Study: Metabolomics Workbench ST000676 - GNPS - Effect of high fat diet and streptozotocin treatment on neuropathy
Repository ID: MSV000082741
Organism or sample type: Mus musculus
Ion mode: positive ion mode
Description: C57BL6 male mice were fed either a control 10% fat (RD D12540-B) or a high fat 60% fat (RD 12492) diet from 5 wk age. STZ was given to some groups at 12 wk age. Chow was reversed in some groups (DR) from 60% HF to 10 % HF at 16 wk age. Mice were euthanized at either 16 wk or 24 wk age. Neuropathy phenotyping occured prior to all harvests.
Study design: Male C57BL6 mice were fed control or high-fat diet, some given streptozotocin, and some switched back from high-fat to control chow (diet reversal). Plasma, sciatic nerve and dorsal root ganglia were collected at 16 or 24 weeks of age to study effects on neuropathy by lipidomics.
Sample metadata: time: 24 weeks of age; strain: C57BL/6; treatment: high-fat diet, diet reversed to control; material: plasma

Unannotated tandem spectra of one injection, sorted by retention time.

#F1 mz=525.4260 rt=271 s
(59.062, 19) (104.103, 3) (184.071, 11) (185.075, 4) (247.074, 3) (333.301, 3) (405.340, 5) (419.339, 3)
(420.997, 3) (430.371, 4) (465.319, 3) (479.393, 5) (484.358, 3) (490.398, 8) (490.442, 4) (507.367, 9)
(507.397, 5) (525.426, 100)

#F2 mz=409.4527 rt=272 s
(57.072, 1) (71.087, 2) (113.132, 2) (149.022, 59) (150.026, 28) (167.033, 8) (168.035, 5) (262.152, 2)
(279.160, 3) (280.162, 7) (392.286, 66) (409.450, 100)

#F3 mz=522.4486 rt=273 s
(59.063, 3) (88.112, 60) (132.110, 3) (132.136, 9) (151.074, 3) (184.071, 11) (391.268, 4) (409.347, 2)
(427.344, 3) (427.364, 5) (435.345, 9) (445.368, 32) (462.332, 3) (487.377, 69) (504.361, 4) (504.410, 3)
(505.421, 3) (522.452, 100)

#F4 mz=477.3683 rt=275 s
(59.062, 3) (213.161, 2) (215.144, 6) (223.051, 11) (228.999, 3) (243.179, 3) (271.206, 15) (279.113, 17)
(305.034, 9) (335.175, 39) (361.096, 25) (417.157, 100) (435.160, 3) (436.302, 3) (477.370, 12)

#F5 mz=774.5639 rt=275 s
(184.072, 11) (185.077, 1) (186.077, 1) (413.269, 1) (414.257, 1) (495.284, 1) (495.318, 1) (563.544, 1)
(756.484, 1) (756.560, 25) (766.015, 1) (768.083, 1) (774.553, 100)

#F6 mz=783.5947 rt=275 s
(126.022, 3) (319.251, 7) (337.257, 7) (355.265, 4) (393.302, 12) (413.266, 14) (462.260, 13) (462.283, 6)
(464.277, 20) (464.299, 5) (480.280, 84) (498.284, 50) (748.526, 7) (748.551, 3) (766.443, 8) (766.497, 3)
(766.571, 45) (783.589, 100)

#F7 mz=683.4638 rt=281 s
(59.062, 4) (454.124, 1) (510.189, 4) (511.194, 6) (566.251, 3) (567.254, 7) (621.309, 3) (622.313, 10)
(623.315, 64) (643.281, 2) (683.464, 100)

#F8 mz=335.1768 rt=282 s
(121.105, 3) (133.011, 2) (149.023, 8) (159.082, 4) (193.046, 6) (215.143, 7) (223.045, 3) (223.058, 4)
(228.147, 4) (243.175, 13) (256.960, 14) (271.199, 8) (271.215, 14) (277.127, 3) (279.111, 17) (281.136, 3)
(283.148, 13) (335.178, 100)

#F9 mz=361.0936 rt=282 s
(57.076, 5) (91.050, 5) (131.082, 4) (147.021, 8) (154.936, 4) (159.077, 3) (163.075, 7) (187.025, 6)
(193.045, 8) (223.051, 29) (227.076, 2) (257.003, 4) (279.113, 4) (301.129, 10) (301.151, 10) (305.037, 18)
(361.096, 100)

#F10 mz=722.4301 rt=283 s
(102.128, 19) (509.184, 9) (565.245, 7) (621.311, 100) (722.424, 63)

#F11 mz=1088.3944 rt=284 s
(467.247, 16) (467.270, 3) (467.965, 4) (468.249, 4) (468.381, 10) (616.179, 100) (621.302, 9) (621.329, 4)
(643.291, 36) (643.316, 5) (644.287, 24) (644.335, 2) (982.221, 6) (1028.536, 6) (1044.210, 6) (1066.440, 6)
(1088.378, 27) (1088.410, 18)

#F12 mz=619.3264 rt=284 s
(268.241, 12) (431.161, 58) (509.191, 16) (560.180, 100) (601.463, 52) (601.491, 78) (602.396, 52) (602.410, 17)

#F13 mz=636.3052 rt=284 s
(184.072, 12) (219.181, 51) (335.262, 20) (353.259, 8) (356.267, 4) (509.191, 5) (565.234, 5) (565.257, 26)
(580.365, 5) (601.466, 69) (619.410, 11) (619.487, 100) (621.298, 46) (621.320, 79) (636.302, 5)

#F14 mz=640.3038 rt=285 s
(223.052, 4) (224.055, 3) (271.206, 3) (272.210, 3) (279.115, 3) (280.118, 4) (335.178, 3) (336.182, 6)
(337.184, 4) (454.127, 7) (455.129, 7) (509.185, 4) (510.190, 19) (511.192, 26) (566.252, 11) (567.254, 31)
(622.315, 11) (623.317, 100)

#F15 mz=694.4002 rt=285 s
(74.098, 10) (407.259, 1) (579.534, 32) (621.310, 4) (692.186, 1) (694.401, 100)

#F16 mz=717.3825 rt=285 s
(97.077, 36) (184.072, 16) (616.169, 12) (616.195, 7) (621.308, 2) (622.301, 1) (622.325, 4) (622.350, 2)
(639.331, 2) (639.352, 1) (659.247, 1) (700.333, 2) (717.380, 100)

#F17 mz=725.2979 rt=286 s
(622.314, 3) (623.320, 6) (624.320, 13) (643.295, 100) (684.238, 3) (725.295, 51)

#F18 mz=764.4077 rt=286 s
(143.117, 2) (143.154, 8) (144.156, 2) (306.276, 4) (335.176, 2) (509.188, 10) (565.247, 11) (579.533, 5)
(621.312, 100) (663.321, 12) (704.312, 8) (764.419, 16)

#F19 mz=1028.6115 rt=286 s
(391.284, 3) (509.186, 4) (565.250, 7) (621.313, 100) (638.340, 40) (1028.613, 19)

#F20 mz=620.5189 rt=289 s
(215.144, 5) (223.050, 16) (241.197, 2) (271.205, 10) (279.113, 16) (334.242, 21) (335.175, 18) (352.251, 30)
(397.058, 3) (433.156, 5) (453.123, 28) (509.187, 100) (525.207, 3) (537.256, 3) (565.248, 82) (584.466, 10)
(602.482, 35) (603.469, 3)

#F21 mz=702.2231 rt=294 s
(184.072, 5) (207.033, 2) (223.063, 10) (267.000, 6) (281.053, 12) (297.082, 7) (315.093, 3) (341.020, 18)
(355.071, 40) (371.103, 43) (429.090, 30) (445.122, 32) (519.133, 2) (643.293, 22) (644.294, 2) (667.175, 9)
(685.192, 3) (702.216, 100)

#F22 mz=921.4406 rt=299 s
(301.140, 48) (643.291, 85) (921.444, 100)

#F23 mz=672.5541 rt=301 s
(253.197, 3) (271.191, 1) (307.243, 1) (307.258, 1) (335.240, 3) (353.246, 14) (371.257, 15) (386.308, 1)
(389.269, 19) (396.297, 1) (414.301, 5) (432.313, 16) (577.355, 1) (637.522, 2) (655.324, 1) (655.496, 1)
(655.532, 3) (672.554, 100)

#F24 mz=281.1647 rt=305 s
(121.026, 3) (122.032, 3) (123.033, 2) (149.023, 60) (150.026, 79) (151.028, 100) (205.087, 5) (206.091, 9)
(207.090, 19) (281.167, 21)

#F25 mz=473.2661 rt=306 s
(59.064, 28) (195.143, 7) (229.004, 9) (301.140, 15) (413.278, 9) (414.253, 4) (414.269, 4) (417.153, 62)
(417.209, 5) (417.236, 1) (456.403, 4) (473.260, 100)

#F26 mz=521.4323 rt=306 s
(59.063, 4) (88.113, 14) (89.116, 6) (129.052, 2) (131.119, 2) (303.264, 2) (459.064, 3) (521.431, 100)

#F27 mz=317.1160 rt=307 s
(98.974, 1) (128.956, 5) (154.931, 1) (240.116, 2) (256.960, 14) (300.147, 1) (317.113, 100)

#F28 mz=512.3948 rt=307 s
(125.058, 6) (139.077, 5) (327.197, 7) (329.318, 7) (335.326, 5) (375.329, 16) (379.358, 6) (381.326, 6)
(389.340, 8) (391.352, 32) (407.354, 29) (417.336, 15) (435.348, 48) (449.358, 13) (495.234, 8) (495.356, 15)
(495.372, 10) (512.400, 100)

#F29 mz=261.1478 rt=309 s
(57.035, 10) (57.072, 7) (88.111, 4) (98.976, 100) (138.968, 5) (140.001, 11) (141.009, 32) (158.995, 17)
(160.001, 29) (160.030, 11) (220.110, 7)

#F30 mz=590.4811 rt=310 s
(124.007, 2) (247.209, 3) (252.264, 2) (312.362, 4) (334.239, 22) (348.261, 11) (352.251, 27) (366.270, 15)
(463.053, 4) (479.080, 10) (520.111, 8) (572.475, 21) (573.310, 2) (573.335, 2) (573.357, 4) (573.415, 3)
(573.459, 1) (590.487, 100)

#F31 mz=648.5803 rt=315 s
(159.117, 2) (319.243, 3) (337.254, 13) (355.264, 76) (373.275, 93) (391.285, 100) (613.521, 3) (631.535, 14)

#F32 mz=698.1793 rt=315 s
(521.143, 11) (594.168, 16) (638.157, 100) (656.171, 12) (698.181, 57)

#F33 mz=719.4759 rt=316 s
(184.072, 19) (219.174, 15) (441.293, 3) (616.174, 14) (617.178, 100) (702.451, 20) (719.474, 22)

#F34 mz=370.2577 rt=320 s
(59.064, 3) (69.069, 1) (79.054, 1) (88.112, 2) (89.118, 1) (95.089, 3) (162.943, 10) (166.053, 2)
(185.084, 3) (215.170, 3) (222.019, 4) (241.865, 2) (262.250, 10) (262.263, 3) (353.343, 29) (361.256, 25)
(361.279, 2) (370.258, 100)

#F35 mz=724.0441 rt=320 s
(146.980, 3) (500.479, 3) (540.474, 79) (541.481, 18) (664.468, 100) (665.475, 37) (724.044, 8)

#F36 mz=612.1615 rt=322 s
(207.033, 9) (223.064, 27) (266.998, 5) (281.050, 79) (297.084, 58) (299.060, 10) (353.959, 2) (355.069, 88)
(371.108, 8) (373.079, 8) (539.312, 2) (595.133, 18) (595.166, 6) (595.337, 3) (595.366, 3) (612.162, 100)

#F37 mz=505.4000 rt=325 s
(59.062, 18) (149.022, 2) (165.086, 2) (167.072, 7) (177.090, 4) (179.076, 2) (191.098, 4) (203.106, 3)
(209.077, 3) (392.292, 2) (399.360, 10) (427.364, 10) (432.261, 2) (445.360, 13) (445.386, 4) (487.373, 2)
(488.355, 4) (505.398, 100)

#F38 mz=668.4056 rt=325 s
(159.081, 6) (215.142, 5) (231.077, 4) (253.123, 6) (539.255, 9) (595.321, 41) (651.380, 100) (668.408, 21)

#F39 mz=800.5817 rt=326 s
(146.982, 4) (184.072, 10) (595.471, 8) (617.453, 90) (741.447, 100)

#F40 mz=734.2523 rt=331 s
(616.177, 100) (638.155, 3) (674.232, 20)

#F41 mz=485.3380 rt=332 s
(59.062, 16) (265.259, 2) (266.275, 1) (296.254, 1) (302.145, 1) (313.277, 1) (383.129, 1) (450.446, 1)
(467.345, 2) (467.364, 1) (467.449, 2) (467.479, 2) (485.344, 100)

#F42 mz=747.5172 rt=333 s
(184.071, 17) (301.140, 100) (469.360, 66) (575.500, 5) (616.165, 3) (689.554, 92) (747.520, 69)

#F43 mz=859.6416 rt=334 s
(413.265, 100) (469.365, 16) (777.523, 4)

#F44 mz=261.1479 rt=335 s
(98.975, 100) (99.976, 39) (99.985, 13) (140.007, 38) (140.997, 46) (158.980, 8) (158.995, 61) (159.045, 49)
(159.997, 16) (200.964, 18) (244.175, 20)

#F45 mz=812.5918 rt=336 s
(184.072, 10) (754.537, 100) (804.562, 4) (812.583, 47)

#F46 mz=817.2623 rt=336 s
(59.063, 11) (179.106, 27) (184.071, 39) (219.175, 55) (470.236, 12) (564.336, 17) (688.392, 22) (730.536, 96)
(754.504, 10) (800.498, 15) (800.543, 17) (804.574, 10) (805.543, 27) (805.570, 28) (806.551, 58) (806.606, 10)
(807.578, 16) (817.254, 100)

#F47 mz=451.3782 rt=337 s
(59.062, 5) (151.072, 4) (165.090, 10) (177.092, 6) (179.105, 5) (191.109, 5) (233.150, 5) (247.170, 5)
(251.163, 6) (279.200, 5) (293.212, 5) (307.226, 4) (321.239, 4) (367.203, 4) (373.308, 7) (391.320, 13)
(409.334, 28) (451.374, 100)

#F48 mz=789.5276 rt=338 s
(184.073, 12) (730.539, 8) (731.544, 100) (752.517, 6) (752.547, 3) (789.518, 6)

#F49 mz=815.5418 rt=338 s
(184.073, 24) (219.175, 28) (626.520, 24) (632.485, 8) (643.476, 12) (744.460, 7) (754.540, 6) (755.498, 6)
(756.464, 14) (756.556, 7) (757.556, 67) (767.445, 21) (798.542, 17) (802.524, 6) (802.554, 9) (803.541, 18)
(804.554, 100) (805.571, 7)

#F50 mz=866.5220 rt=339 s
(184.072, 2) (457.233, 4) (516.305, 17) (540.304, 1) (589.496, 2) (589.530, 3) (683.412, 1) (764.442, 1)
(779.541, 1) (806.473, 1) (806.511, 5) (807.484, 2) (807.573, 3) (808.574, 19) (810.444, 1) (821.497, 4)
(854.601, 2) (866.528, 100)

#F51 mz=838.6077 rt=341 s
(184.073, 10) (780.554, 100) (838.605, 23)

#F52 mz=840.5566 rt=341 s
(184.072, 8) (781.554, 11) (782.560, 100) (802.539, 5) (803.543, 5) (804.549, 4)

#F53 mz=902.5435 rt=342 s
(119.026, 6) (219.173, 5) (341.303, 3) (625.518, 100) (800.483, 2) (801.552, 9) (801.594, 2) (804.557, 3)
(842.487, 2) (854.553, 2) (854.590, 2) (885.547, 18)

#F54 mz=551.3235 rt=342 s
(327.075, 14) (383.138, 22) (439.199, 57) (469.327, 2) (495.263, 43) (551.327, 100)

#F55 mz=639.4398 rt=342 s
(88.115, 8) (89.121, 3) (223.050, 3) (224.055, 3) (271.209, 4) (272.222, 3) (280.110, 3) (335.179, 4)
(336.181, 4) (453.122, 5) (509.177, 4) (509.189, 3) (510.189, 11) (565.259, 6) (566.252, 18) (621.308, 4)
(622.314, 100) (639.435, 42)

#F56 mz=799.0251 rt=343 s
(149.019, 5) (184.073, 100) (391.278, 27) (496.333, 4) (697.309, 39)

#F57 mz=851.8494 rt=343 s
(184.072, 51) (185.072, 7) (647.503, 10) (669.483, 89) (792.570, 9) (793.465, 58) (793.498, 21) (793.555, 100)
(826.511, 16) (826.552, 31) (830.551, 30) (830.577, 27) (831.557, 37) (831.578, 16) (831.605, 21) (832.571, 24)
(833.570, 14) (833.597, 9)

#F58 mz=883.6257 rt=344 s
(100.112, 5) (184.072, 3) (186.069, 1) (446.155, 2) (446.185, 1) (447.147, 1) (447.173, 1) (664.323, 3)
(665.327, 5) (756.561, 2) (781.553, 6) (782.531, 4) (782.560, 14) (815.527, 1) (823.509, 1) (825.594, 2)
(876.527, 2) (883.629, 100)

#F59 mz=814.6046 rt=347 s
(184.073, 11) (755.464, 2) (756.554, 100) (814.599, 29)

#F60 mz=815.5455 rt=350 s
(184.073, 16) (756.554, 8) (757.558, 100) (802.538, 5) (806.571, 25) (807.571, 24)

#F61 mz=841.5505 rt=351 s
(184.073, 10) (782.563, 10) (783.568, 100) (828.540, 2) (829.550, 3) (830.576, 11)

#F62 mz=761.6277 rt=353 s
(184.073, 23) (703.576, 100)

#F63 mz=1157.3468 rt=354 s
(184.071, 12) (666.487, 8) (667.487, 4) (703.577, 78) (704.576, 36) (725.559, 90) (726.561, 47) (727.553, 5)
(782.560, 11) (782.595, 3) (783.572, 11) (804.554, 27) (805.554, 19) (806.569, 26) (807.571, 12) (828.554, 26)
(829.552, 12) (1157.341, 100)

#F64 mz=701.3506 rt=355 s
(125.007, 5) (184.074, 100) (416.339, 17) (548.389, 19) (550.414, 10) (562.354, 14) (641.173, 21) (684.487, 56)

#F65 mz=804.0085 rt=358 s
(146.981, 4) (184.072, 80) (185.077, 5) (219.173, 6) (220.176, 4) (413.263, 7) (599.502, 8) (621.485, 62)
(719.466, 5) (744.561, 6) (745.475, 60) (745.558, 100) (778.541, 31) (779.531, 15) (779.558, 10) (782.571, 44)
(783.574, 59) (784.582, 21)

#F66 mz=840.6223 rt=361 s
(184.073, 12) (657.487, 4) (781.483, 5) (782.571, 100)

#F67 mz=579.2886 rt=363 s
(301.142, 100) (579.294, 19)

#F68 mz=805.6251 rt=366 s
(125.000, 1) (184.072, 40) (746.476, 2) (782.571, 3) (803.999, 3) (805.616, 100)

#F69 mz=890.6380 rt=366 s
(184.072, 9) (806.567, 12) (807.571, 100) (832.583, 51) (890.638, 16)

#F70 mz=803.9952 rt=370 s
(184.072, 41) (185.075, 4) (621.483, 9) (745.468, 5) (745.492, 4) (758.560, 4) (782.566, 75) (783.572, 100)
(784.570, 35)

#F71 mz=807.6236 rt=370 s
(86.097, 5) (125.000, 10) (184.072, 100) (184.856, 5) (184.961, 6) (185.074, 39) (496.337, 4) (497.342, 4)
(551.331, 3) (624.507, 3) (804.997, 27)

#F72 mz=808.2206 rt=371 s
(86.097, 2) (125.000, 5) (184.073, 100) (185.076, 30) (186.077, 8) (805.000, 2) (805.993, 5)

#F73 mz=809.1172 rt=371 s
(124.999, 4) (184.073, 100) (185.076, 24) (186.077, 10) (805.996, 3)

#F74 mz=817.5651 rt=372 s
(184.072, 31) (185.075, 4) (628.536, 8) (758.568, 10) (759.571, 100) (782.570, 12) (783.571, 26) (784.574, 22)
(785.580, 9) (806.567, 16)
